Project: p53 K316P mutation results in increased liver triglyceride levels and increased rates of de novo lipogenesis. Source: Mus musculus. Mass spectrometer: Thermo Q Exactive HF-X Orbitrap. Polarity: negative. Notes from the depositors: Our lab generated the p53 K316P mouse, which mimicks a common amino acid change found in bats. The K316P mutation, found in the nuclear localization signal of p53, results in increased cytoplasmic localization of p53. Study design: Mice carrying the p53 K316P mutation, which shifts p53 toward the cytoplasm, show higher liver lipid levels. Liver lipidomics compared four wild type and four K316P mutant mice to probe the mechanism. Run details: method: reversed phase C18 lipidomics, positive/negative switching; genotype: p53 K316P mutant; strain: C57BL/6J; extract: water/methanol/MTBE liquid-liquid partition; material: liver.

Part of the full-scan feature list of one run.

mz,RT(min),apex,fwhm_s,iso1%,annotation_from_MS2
1512.1225,10.44,1.8e6,7,-,
327.2329,10.44,1.7e6,6,-,
480.3095,10.44,1.4e6,8,-,
541.0856,10.44,1.2e6,29,-,
1588.1536,10.46,2.4e7,5,94,
1538.1375,10.46,1.1e7,7,83,
1690.2019,10.46,4.9e6,7,133,
728.5242,10.46,3.2e6,8,-,
804.9856,10.46,1.6e6,8,-,
854.5930,10.49,8.0e8,8,53,
804.5774,10.49,3.9e8,8,48,
794.5720,10.49,2.5e8,8,49,
1614.1693,10.49,9.6e7,7,110,
1664.1861,10.49,9.2e7,7,105,
218.7248,10.49,3.9e6,7,-,
922.5810,10.49,3.7e6,10,69,
844.5640,10.49,2.8e6,9,-,
281.2485,10.49,1.4e6,9,-,
744.5562,10.51,1.4e8,8,45,
1564.1541,10.51,3.3e7,7,90,
854.1271,10.51,3.2e6,8,-,
698.5141,10.51,2.7e6,5,-,C39H74NO7P [M-H]-
1682.1585,10.51,1.8e6,8,77,
723.4976,10.51,1.8e6,8,-,
856.0415,10.51,1.5e6,8,-,
582.5111,10.53,4.5e6,5,-,
536.5053,10.53,3.0e6,5,-,
775.5984,10.55,1.8e7,6,-,SM 36:1;O2; C41H83N2O6P [M+HCOO]-
715.5772,10.55,1.3e7,6,54,
827.6301,10.55,2.0e6,5,-,
1640.1862,10.57,2.1e7,9,109,
913.5825,10.57,2.0e7,5,42,PI 40:4; C49H87O13P [M-H]-
1591.1717,10.57,1.3e7,12,58,
858.6100,10.57,5.4e6,12,-,
748.5306,10.57,5.2e6,5,-,
898.5822,10.59,5.3e6,5,48,
810.5681,10.59,2.4e6,5,-,
893.6113,10.59,1.7e6,5,-,
830.5934,10.62,1.1e9,6,50,
770.5718,10.62,3.4e8,6,48,
